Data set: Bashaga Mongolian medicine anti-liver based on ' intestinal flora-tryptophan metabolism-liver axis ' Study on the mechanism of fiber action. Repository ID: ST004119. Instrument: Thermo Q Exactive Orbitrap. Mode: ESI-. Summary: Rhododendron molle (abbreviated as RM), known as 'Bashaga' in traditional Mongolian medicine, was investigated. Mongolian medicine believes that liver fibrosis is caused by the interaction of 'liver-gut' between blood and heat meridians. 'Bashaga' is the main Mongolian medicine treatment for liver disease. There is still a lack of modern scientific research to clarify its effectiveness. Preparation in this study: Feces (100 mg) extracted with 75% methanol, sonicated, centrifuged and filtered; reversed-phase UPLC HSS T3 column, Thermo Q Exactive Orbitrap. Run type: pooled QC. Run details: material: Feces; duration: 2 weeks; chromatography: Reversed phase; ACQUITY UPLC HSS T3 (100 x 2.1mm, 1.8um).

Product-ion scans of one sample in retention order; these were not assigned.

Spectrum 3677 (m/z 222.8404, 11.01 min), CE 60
| 65.0930 | 5 |
| 87.8993 | 5 |
| 99.9243 | 100 |
| 100.9245 | 7 |

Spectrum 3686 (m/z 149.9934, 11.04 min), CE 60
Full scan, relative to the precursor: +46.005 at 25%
| 60.0184 | 10 |
| 65.5363 | 11 |
| 85.8355 | 11 |
| 92.3412 | 11 |
| 101.5315 | 11 |
| 112.9914 | 12 |
| 118.8983 | 100 |

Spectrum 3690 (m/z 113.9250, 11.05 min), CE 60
| 97.9299 | 100 |
| 113.9249 | 21 |

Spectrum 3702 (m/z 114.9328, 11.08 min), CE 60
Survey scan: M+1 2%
| 97.9300 | 5 |
| 99.9244 | 100 |

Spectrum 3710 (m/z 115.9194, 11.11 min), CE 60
| 99.9244 | 100 |
| 100.9245 | 6 |
| 115.9194 | 10 |

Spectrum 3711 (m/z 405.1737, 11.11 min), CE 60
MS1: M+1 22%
| 67.0666 | 4 |
| 99.9244 | 100 |
| 100.9248 | 5 |
| 100.9321 | 4 |
| 115.9194 | 27 |
| 116.9272 | 83 |
| 150.0977 | 5 |
| 380.0182 | 5 |

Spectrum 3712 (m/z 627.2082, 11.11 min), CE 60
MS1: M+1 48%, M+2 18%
| 61.9869 | 6 |
| 83.9931 | 1 |
| 97.9296 | 2 |
| 99.9244 | 100 |
| 100.9243 | 2 |
| 351.7931 | 2 |
| 427.0248 | 2 |
| 446.1808 | 1 |
| 459.1422 | 2 |
| 520.9252 | 1 |

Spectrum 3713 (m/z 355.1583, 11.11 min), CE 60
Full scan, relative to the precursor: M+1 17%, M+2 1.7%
| 61.9869 | 6 |
| 99.9243 | 88 |
| 115.9194 | 20 |
| 116.9272 | 100 |
| 117.9278 | 3 |
| 119.0927 | 3 |

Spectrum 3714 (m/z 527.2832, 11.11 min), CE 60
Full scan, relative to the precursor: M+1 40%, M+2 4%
| 55.0545 | 3 |
| 61.9869 | 3 |
| 66.9101 | 3 |
| 96.9591 | 3 |
| 99.9245 | 44 |
| 100.9320 | 26 |
| 115.9194 | 100 |
| 116.0672 | 3 |
| 116.9198 | 4 |
| 116.9271 | 12 |

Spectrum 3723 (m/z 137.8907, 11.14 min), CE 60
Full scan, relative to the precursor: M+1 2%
| 53.0487 | 3 |
| 54.0772 | 2 |
| 93.0331 | 15 |
| 99.9244 | 100 |
| 100.9245 | 42 |
| 101.9228 | 18 |
| 116.0201 | 3 |
| 132.1537 | 3 |
| 137.8906 | 17 |

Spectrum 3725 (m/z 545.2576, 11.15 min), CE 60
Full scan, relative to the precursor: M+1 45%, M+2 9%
| 61.9869 | 4 |
| 99.9244 | 100 |
| 100.9245 | 4 |
| 100.9318 | 5 |
| 115.9193 | 26 |
| 116.9274 | 27 |
| 143.0876 | 2 |
| 149.0594 | 3 |
| 340.3281 | 3 |

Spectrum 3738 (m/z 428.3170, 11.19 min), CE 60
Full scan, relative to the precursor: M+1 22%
| 61.9868 | 99 |
| 87.0769 | 85 |
| 119.0926 | 84 |
| 268.2317 | 88 |
| 287.8585 | 78 |
| 316.2772 | 100 |

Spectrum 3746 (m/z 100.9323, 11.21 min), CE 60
| 99.9244 | 100 |
| 100.9246 | 9 |
| 100.9323 | 10 |
| 100.9594 | 1 |

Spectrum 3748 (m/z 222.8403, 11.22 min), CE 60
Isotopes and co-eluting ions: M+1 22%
| 61.9871 | 14 |
| 99.9243 | 100 |
| 100.9246 | 11 |
| 138.0531 | 9 |

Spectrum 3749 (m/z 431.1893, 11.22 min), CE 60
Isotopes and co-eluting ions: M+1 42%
| 55.9256 | 3 |
| 60.9854 | 4 |
| 94.9273 | 4 |
| 99.9244 | 100 |
| 115.9193 | 8 |
| 116.9272 | 54 |
| 140.9604 | 4 |
| 160.1893 | 5 |

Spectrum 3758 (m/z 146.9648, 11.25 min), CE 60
| 61.9869 | 100 |

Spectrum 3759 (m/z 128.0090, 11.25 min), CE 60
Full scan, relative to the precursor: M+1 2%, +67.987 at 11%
| 56.9300 | 26 |
| 99.9240 | 100 |
| 128.0091 | 32 |

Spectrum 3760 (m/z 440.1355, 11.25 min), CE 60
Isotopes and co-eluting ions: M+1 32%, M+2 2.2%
| 61.9869 | 8 |
| 99.9244 | 68 |
| 100.9322 | 4 |
| 115.9194 | 21 |
| 116.9272 | 100 |
| 195.8287 | 2 |
| 268.9604 | 2 |
| 277.8810 | 2 |
| 321.2458 | 2 |

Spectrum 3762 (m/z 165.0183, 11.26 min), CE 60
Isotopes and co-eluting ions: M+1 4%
| 61.3421 | 55 |
| 66.0085 | 100 |
| 89.9244 | 72 |
| 99.1673 | 70 |
| 103.5600 | 62 |
| 128.9162 | 67 |

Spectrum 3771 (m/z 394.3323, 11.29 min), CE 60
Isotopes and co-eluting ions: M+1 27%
| 61.9869 | 100 |
| 68.0136 | 64 |
| 77.0694 | 65 |
| 130.0856 | 88 |
| 215.0504 | 83 |
| 345.1585 | 88 |

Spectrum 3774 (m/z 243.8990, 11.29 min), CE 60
| 61.9869 | 100 |
| 89.9244 | 2 |
| 99.9243 | 2 |
| 119.9220 | 1 |

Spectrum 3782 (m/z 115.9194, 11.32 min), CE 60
| 99.9244 | 100 |
| 100.9245 | 8 |
| 115.9194 | 12 |

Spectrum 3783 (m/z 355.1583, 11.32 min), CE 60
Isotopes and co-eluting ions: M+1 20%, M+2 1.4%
| 61.9867 | 3 |
| 80.9965 | 2 |
| 99.9244 | 92 |
| 100.9248 | 3 |
| 100.9320 | 3 |
| 115.9194 | 18 |
| 116.9272 | 100 |
| 117.9272 | 4 |
| 264.7227 | 2 |
| 267.1161 | 2 |

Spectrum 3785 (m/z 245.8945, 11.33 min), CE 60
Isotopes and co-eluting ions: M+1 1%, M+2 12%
| 61.9869 | 100 |
| 63.9911 | 1 |
| 91.9197 | 1 |
| 99.9246 | 1 |
| 214.2693 | 1 |

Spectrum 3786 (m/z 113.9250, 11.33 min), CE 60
| 97.9299 | 100 |
| 113.9249 | 22 |

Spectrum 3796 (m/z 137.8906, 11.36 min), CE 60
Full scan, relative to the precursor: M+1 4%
| 93.0330 | 10 |
| 99.9244 | 100 |
| 100.9246 | 38 |
| 101.9228 | 20 |
| 137.8904 | 13 |

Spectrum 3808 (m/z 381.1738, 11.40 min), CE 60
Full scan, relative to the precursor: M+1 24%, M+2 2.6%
| 99.9244 | 94 |
| 100.9256 | 6 |
| 100.9311 | 6 |
| 115.9194 | 19 |
| 116.9272 | 100 |
| 117.9276 | 6 |

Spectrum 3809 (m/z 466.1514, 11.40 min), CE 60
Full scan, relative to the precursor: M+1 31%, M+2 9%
| 54.9048 | 1 |
| 61.9869 | 8 |
| 96.9584 | 5 |
| 99.9244 | 91 |
| 100.9251 | 3 |
| 100.9321 | 4 |
| 115.9195 | 18 |
| 116.9273 | 100 |
| 117.9272 | 3 |
| 144.1699 | 2 |
| 145.9936 | 2 |
| 338.3752 | 2 |
| 383.4315 | 2 |

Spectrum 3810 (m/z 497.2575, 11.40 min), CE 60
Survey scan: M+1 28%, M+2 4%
| 96.9588 | 20 |
| 99.9244 | 100 |
| 100.9249 | 3 |
| 100.9319 | 9 |
| 115.9194 | 48 |
| 116.9272 | 62 |
| 122.9361 | 4 |
| 124.9926 | 4 |

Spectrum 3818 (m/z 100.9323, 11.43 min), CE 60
| 83.9293 | 10 |
| 100.9322 | 100 |

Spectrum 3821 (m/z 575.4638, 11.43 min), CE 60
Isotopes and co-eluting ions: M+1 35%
| 61.9869 | 100 |
| 84.9079 | 2 |
| 93.8816 | 2 |
| 97.9757 | 2 |
| 215.9242 | 2 |
| 281.9939 | 2 |
| 312.3585 | 2 |

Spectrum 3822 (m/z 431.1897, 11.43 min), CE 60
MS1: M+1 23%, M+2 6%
| 61.9869 | 12 |
| 65.9026 | 8 |
| 97.8625 | 9 |
| 99.9244 | 100 |
| 115.9192 | 14 |
| 116.9272 | 61 |
| 130.1171 | 9 |
| 177.9017 | 10 |
| 241.9872 | 11 |

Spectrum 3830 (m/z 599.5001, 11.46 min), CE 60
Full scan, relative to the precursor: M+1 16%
| 61.9869 | 100 |
| 181.0821 | 4 |
| 205.8411 | 4 |
| 301.7253 | 4 |
| 431.8628 | 4 |

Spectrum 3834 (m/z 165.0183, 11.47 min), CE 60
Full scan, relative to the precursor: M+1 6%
| 61.9868 | 41 |
| 66.0082 | 100 |
| 67.2780 | 20 |
| 89.5651 | 23 |
| 89.7987 | 21 |
| 89.9243 | 31 |
| 93.6228 | 24 |
| 103.3087 | 21 |
| 139.4282 | 24 |

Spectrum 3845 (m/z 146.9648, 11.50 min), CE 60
| 61.9869 | 100 |

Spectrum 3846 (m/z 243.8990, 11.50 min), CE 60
| 61.9869 | 100 |
| 89.9245 | 1 |
| 119.9225 | 1 |

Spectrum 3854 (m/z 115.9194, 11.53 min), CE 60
| 99.9245 | 100 |
| 100.9245 | 8 |
| 115.9194 | 12 |

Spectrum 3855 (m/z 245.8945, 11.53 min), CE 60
| 61.9869 | 100 |
| 63.9912 | 1 |
| 91.9198 | 3 |

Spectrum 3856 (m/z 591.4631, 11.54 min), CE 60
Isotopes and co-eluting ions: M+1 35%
| 55.6860 | 91 |
| 63.6794 | 78 |
| 73.6905 | 91 |
| 74.2160 | 89 |
| 74.3861 | 91 |
| 163.3274 | 100 |
| 276.1956 | 100 |
| 316.7479 | 90 |
| 513.9053 | 94 |

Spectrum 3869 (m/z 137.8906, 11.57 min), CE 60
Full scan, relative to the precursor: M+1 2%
| 93.0328 | 5 |
| 99.9244 | 100 |
| 100.9244 | 46 |
| 101.9226 | 14 |
| 137.8905 | 12 |

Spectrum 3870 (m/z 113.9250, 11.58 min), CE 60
| 97.9299 | 100 |
| 113.9249 | 24 |

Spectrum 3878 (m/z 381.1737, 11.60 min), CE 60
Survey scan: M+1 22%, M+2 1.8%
| 61.9868 | 3 |
| 75.8922 | 2 |
| 99.9244 | 100 |
| 100.9318 | 4 |
| 115.9192 | 12 |
| 116.9272 | 86 |
| 117.9272 | 6 |
| 184.2218 | 3 |
| 256.9723 | 3 |
| 361.7939 | 4 |

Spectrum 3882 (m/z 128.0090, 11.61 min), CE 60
| 69.0211 | 78 |
| 99.9247 | 100 |
| 102.8599 | 79 |

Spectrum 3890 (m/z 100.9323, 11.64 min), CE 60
| 99.9244 | 100 |
| 100.9246 | 9 |
| 100.9323 | 9 |
| 100.9595 | 3 |

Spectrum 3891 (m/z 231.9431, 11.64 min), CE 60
| 61.9869 | 100 |
| 92.3426 | 5 |
| 99.9244 | 1 |
| 101.5284 | 1 |
| 134.8936 | 1 |

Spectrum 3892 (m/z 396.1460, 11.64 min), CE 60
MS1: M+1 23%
| 61.9869 | 15 |
| 64.0934 | 8 |
| 70.0804 | 9 |
| 79.9559 | 12 |
| 119.0490 | 35 |
| 145.1874 | 8 |
| 183.0110 | 100 |
| 216.2075 | 10 |
| 280.1356 | 9 |

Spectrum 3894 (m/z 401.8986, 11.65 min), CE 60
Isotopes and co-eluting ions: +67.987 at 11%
| 61.9870 | 100 |
| 79.0731 | 2 |
| 131.1088 | 2 |
| 168.1854 | 2 |
| 217.2152 | 2 |
| 348.3813 | 3 |

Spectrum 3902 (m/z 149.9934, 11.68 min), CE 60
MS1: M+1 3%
| 59.0240 | 13 |
| 61.9867 | 18 |
| 63.9908 | 15 |
| 91.0595 | 14 |
| 94.0078 | 16 |
| 107.0753 | 14 |
| 118.8981 | 100 |
| 119.8566 | 16 |

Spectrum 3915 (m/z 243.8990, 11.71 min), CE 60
| 61.9869 | 100 |
| 89.9242 | 2 |

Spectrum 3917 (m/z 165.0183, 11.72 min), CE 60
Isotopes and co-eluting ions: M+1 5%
| 54.5119 | 12 |
| 54.5983 | 12 |
| 56.8744 | 13 |
| 61.4886 | 15 |
| 66.0083 | 100 |
| 69.5048 | 15 |
| 79.8763 | 17 |
| 85.1661 | 14 |
| 86.1702 | 18 |
| 97.5652 | 15 |
| 99.5151 | 15 |
| 128.9749 | 16 |
| 130.7916 | 16 |
| 159.7768 | 17 |

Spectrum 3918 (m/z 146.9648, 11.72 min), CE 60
| 61.9869 | 100 |

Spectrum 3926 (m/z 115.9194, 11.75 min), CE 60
| 99.9243 | 100 |
| 100.9244 | 8 |
| 115.9193 | 12 |

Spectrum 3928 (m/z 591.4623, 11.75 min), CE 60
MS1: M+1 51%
| 50.6150 | 56 |
| 54.1995 | 70 |
| 61.4861 | 68 |
| 65.6771 | 67 |
| 67.8028 | 82 |
| 69.7053 | 73 |
| 92.3461 | 84 |
| 105.2817 | 84 |
| 341.8119 | 86 |
| 503.1097 | 100 |
| 521.0816 | 98 |

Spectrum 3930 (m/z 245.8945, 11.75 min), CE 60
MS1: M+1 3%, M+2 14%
| 61.9869 | 100 |
| 63.9911 | 2 |

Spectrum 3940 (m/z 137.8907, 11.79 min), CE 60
| 90.8892 | 5 |
| 93.0334 | 40 |
| 99.9244 | 100 |
| 100.9245 | 33 |
| 101.9226 | 24 |
| 137.8908 | 11 |

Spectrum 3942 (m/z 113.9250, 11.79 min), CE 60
| 97.9299 | 100 |
| 113.9250 | 22 |

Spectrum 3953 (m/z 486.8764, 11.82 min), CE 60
| 85.7202 | 68 |
| 88.7012 | 74 |
| 92.3412 | 77 |
| 113.2800 | 89 |
| 113.7120 | 79 |
| 135.8339 | 79 |
| 243.0631 | 99 |
| 269.5416 | 100 |
| 435.7590 | 85 |

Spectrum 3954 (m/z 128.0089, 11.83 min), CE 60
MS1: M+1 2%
| 54.0406 | 38 |
| 88.9505 | 42 |
| 99.9243 | 100 |
| 108.0377 | 50 |

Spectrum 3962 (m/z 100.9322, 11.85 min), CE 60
| 99.9244 | 100 |
| 100.9246 | 9 |
| 100.9323 | 7 |
| 100.9595 | 4 |

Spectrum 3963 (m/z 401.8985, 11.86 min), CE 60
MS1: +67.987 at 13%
| 61.9869 | 100 |
| 79.9951 | 2 |
| 167.0531 | 2 |
| 178.0525 | 2 |
| 196.9197 | 2 |
| 222.0653 | 3 |
| 224.0859 | 2 |

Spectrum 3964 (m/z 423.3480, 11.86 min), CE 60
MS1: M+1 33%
| 54.4800 | 22 |
| 59.0123 | 100 |
| 59.3658 | 26 |
| 92.3400 | 49 |
| 92.3450 | 53 |
| 112.6045 | 27 |
| 116.4443 | 23 |
| 187.9993 | 26 |
| 227.3542 | 26 |

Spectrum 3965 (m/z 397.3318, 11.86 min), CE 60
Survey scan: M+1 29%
| 53.2357 | 43 |
| 58.6463 | 45 |
| 59.0122 | 100 |
| 72.7392 | 46 |
| 92.3421 | 56 |

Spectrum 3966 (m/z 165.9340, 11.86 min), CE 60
| 55.9065 | 10 |
| 63.0067 | 11 |
| 66.0083 | 100 |
| 139.9513 | 13 |
| 140.0233 | 13 |
| 155.8313 | 12 |

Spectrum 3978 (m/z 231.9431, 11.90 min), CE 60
| 61.9869 | 100 |
| 132.8995 | 1 |
| 134.8937 | 1 |
| 209.0798 | 1 |

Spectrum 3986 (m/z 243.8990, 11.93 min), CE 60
| 61.9869 | 100 |
| 89.9246 | 2 |
| 119.9226 | 2 |

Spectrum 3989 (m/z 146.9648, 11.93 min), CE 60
| 61.9869 | 100 |

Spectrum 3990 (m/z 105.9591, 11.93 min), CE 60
| 55.8817 | 2 |
| 60.4658 | 2 |
| 63.0945 | 2 |
| 65.0130 | 6 |
| 87.8470 | 2 |
| 105.9591 | 100 |

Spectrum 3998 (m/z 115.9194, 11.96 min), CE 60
| 99.9244 | 100 |
| 100.9246 | 8 |
| 115.9194 | 13 |

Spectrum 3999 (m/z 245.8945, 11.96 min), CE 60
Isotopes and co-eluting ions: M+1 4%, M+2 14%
| 61.9870 | 100 |
| 91.9197 | 1 |
| 121.9176 | 2 |

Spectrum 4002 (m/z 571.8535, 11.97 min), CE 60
| 89.1904 | 28 |
| 92.3447 | 100 |
| 141.1017 | 28 |
| 184.6064 | 27 |
| 202.9406 | 35 |
| 215.4318 | 32 |
| 265.4158 | 38 |

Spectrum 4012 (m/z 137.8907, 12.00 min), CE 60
| 79.0638 | 6 |
| 93.0333 | 45 |
| 99.9245 | 100 |
| 100.9244 | 36 |
| 101.9224 | 11 |
| 107.0903 | 6 |
| 137.8902 | 21 |

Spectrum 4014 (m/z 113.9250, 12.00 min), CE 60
| 97.9300 | 100 |
| 113.9248 | 23 |

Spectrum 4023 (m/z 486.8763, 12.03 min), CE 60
| 68.6629 | 93 |
| 73.0595 | 98 |
| 104.2078 | 100 |

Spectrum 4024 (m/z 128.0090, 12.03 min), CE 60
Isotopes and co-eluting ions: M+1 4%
| 58.9326 | 60 |
| 67.2938 | 52 |
| 79.8163 | 56 |
| 84.4360 | 63 |
| 85.1287 | 50 |
| 92.3444 | 100 |
| 99.9244 | 76 |
| 114.7707 | 64 |

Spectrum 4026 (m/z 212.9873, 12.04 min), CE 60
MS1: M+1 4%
| 52.5374 | 17 |
| 52.7636 | 16 |
| 57.0941 | 17 |
| 61.9868 | 100 |
| 73.8122 | 16 |
| 91.6346 | 21 |
| 92.3416 | 36 |
| 145.8051 | 19 |
| 150.4388 | 19 |

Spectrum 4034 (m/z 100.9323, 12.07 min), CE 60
| 99.9244 | 100 |
| 100.9246 | 8 |
| 100.9322 | 7 |
| 100.9595 | 7 |

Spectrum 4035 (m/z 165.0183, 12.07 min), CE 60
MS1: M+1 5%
| 52.4319 | 8 |
| 52.7895 | 9 |
| 54.3259 | 7 |
| 61.9870 | 11 |
| 62.3887 | 7 |
| 66.0083 | 100 |
| 72.5271 | 8 |
| 92.3404 | 10 |
| 106.1972 | 8 |
| 145.8355 | 8 |

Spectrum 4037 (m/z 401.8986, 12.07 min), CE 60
| 50.0307 | 2 |
| 61.9870 | 100 |
| 138.8634 | 2 |
| 164.9962 | 2 |
| 209.7818 | 2 |

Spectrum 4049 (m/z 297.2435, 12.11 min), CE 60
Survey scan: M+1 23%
| 61.9869 | 100 |
| 66.0373 | 73 |
| 68.0967 | 66 |
| 74.8822 | 60 |
| 218.1598 | 80 |
| 253.1165 | 85 |

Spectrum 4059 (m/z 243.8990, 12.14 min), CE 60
| 61.9869 | 100 |
| 89.9245 | 3 |
| 119.9226 | 2 |

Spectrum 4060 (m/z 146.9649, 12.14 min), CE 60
| 61.9869 | 100 |

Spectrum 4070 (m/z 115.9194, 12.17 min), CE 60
| 99.9244 | 100 |
| 100.9245 | 8 |
| 115.9193 | 13 |

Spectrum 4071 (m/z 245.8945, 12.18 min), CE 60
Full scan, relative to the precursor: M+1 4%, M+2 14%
| 61.9869 | 100 |
| 63.9913 | 1 |
| 91.9198 | 3 |
| 121.9184 | 1 |

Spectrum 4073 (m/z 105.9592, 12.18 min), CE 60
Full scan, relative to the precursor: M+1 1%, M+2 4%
| 52.7281 | 1 |
| 53.7700 | 1 |
| 56.3624 | 1 |
| 65.0127 | 2 |
| 92.3432 | 3 |
| 105.9591 | 100 |

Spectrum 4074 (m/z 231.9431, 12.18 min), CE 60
| 61.9869 | 100 |
| 92.3422 | 1 |
| 99.9245 | 1 |

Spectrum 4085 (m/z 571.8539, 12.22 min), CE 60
| 89.0013 | 69 |
| 330.8216 | 83 |
| 338.7331 | 83 |
| 385.9805 | 80 |
| 470.1930 | 95 |
| 491.4680 | 100 |

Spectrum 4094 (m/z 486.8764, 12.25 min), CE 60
| 67.7448 | 70 |
| 75.6869 | 74 |
| 185.8719 | 100 |
| 226.3173 | 94 |
| 253.5536 | 85 |

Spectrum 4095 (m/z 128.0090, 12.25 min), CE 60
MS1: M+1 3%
| 50.5580 | 80 |
| 52.4702 | 100 |
| 61.3415 | 78 |
| 63.7851 | 73 |
| 80.8508 | 85 |
| 92.3431 | 94 |
| 99.9241 | 100 |
| 109.8501 | 98 |

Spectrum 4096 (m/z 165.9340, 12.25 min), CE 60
| 56.1806 | 5 |
| 66.0083 | 100 |
| 89.9240 | 8 |
| 92.3419 | 8 |

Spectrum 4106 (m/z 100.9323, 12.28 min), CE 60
| 99.9244 | 100 |
| 100.9246 | 9 |
| 100.9322 | 6 |
| 100.9595 | 8 |

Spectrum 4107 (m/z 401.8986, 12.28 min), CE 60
| 61.9869 | 100 |
| 65.7022 | 1 |
| 92.3430 | 2 |
| 96.3123 | 2 |
| 103.3172 | 2 |
| 104.1834 | 1 |
| 238.6278 | 1 |
